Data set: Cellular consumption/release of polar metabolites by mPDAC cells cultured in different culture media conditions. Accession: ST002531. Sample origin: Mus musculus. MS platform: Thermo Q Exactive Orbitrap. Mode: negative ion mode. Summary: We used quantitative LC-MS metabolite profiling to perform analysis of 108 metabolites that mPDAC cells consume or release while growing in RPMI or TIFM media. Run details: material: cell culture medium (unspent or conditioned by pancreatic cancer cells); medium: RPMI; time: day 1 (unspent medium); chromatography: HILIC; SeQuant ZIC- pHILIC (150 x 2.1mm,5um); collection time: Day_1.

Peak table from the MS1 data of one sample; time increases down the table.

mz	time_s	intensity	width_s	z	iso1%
159.606	948	2.0e4	51	-	-
563.861	948	1.9e4	55	-	-
215.965	948	1.9e4	15	-	-
115.004	949	4.7e4	10	-	-
335.027	949	2.6e4	9	-	-
192.025	949	2.2e4	33	-	-
260.875	951	4.7e4	11	-	-
172.967	951	3.2e4	11	-	-
474.846	951	2.2e4	22	-	-
194.954	952	1.7e4	17	-	-
238.893	953	2.0e5	19	-	-
136.045	953	2.6e4	35	-	-
282.858	953	2.1e4	12	-	-
638.170	953	2.0e4	9	-	-
667.898	953	2.0e4	10	-	-
423.939	953	1.8e4	26	-	-
586.765	954	1.7e4	13	-	-
137.987	955	1.9e4	18	-	-
238.110	955	1.9e4	17	-	-
156.068	955	1.8e4	5	-	-
256.881	955	1.8e4	12	-	-
485.137	955	1.8e4	21	-	-
159.484	955	1.7e4	28	-	-
318.861	957	4.6e4	16	-	-
127.949	957	1.8e4	77	-	-
159.544	958	3.5e4	9	-	-
865.170	958	2.3e4	26	-	-
316.850	958	2.2e4	36	-	-
499.152	958	1.7e4	18	-	-
200.988	959	2.2e4	22	-	-
133.925	959	1.9e4	24	-	-
94.978	960	8.8e4	12	-	-
277.933	960	2.2e4	58	-	-
376.863	960	2.2e4	32	-	-
662.403	960	1.7e4	12	-	-
94.994	961	1.9e5	11	-	-
335.066	961	2.0e4	9	-	-
638.149	963	2.8e4	12	-	-
424.061	963	2.8e4	7	-	-
227.131	963	2.0e4	35	-	-
398.828	964	2.0e4	23	-	-
115.004	966	3.7e4	16	-	-
256.881	969	2.0e4	7	-	-
121.042	969	1.8e4	7	-	-
94.972	970	4.0e4	13	-	-
172.967	970	3.7e4	10	-	-
294.891	970	2.0e4	23	-	-
156.068	970	1.8e4	10	-	-
662.392	971	2.0e4	11	-	-
172.967	974	3.6e4	9	-	-
424.027	975	2.8e4	7	-	-
103.041	977	1.9e4	6	-	-
94.994	980	2.1e5	16	-	-
94.984	980	8.8e4	11	-	-
159.542	981	2.5e4	11	-	-
638.151	982	2.4e4	10	-	-
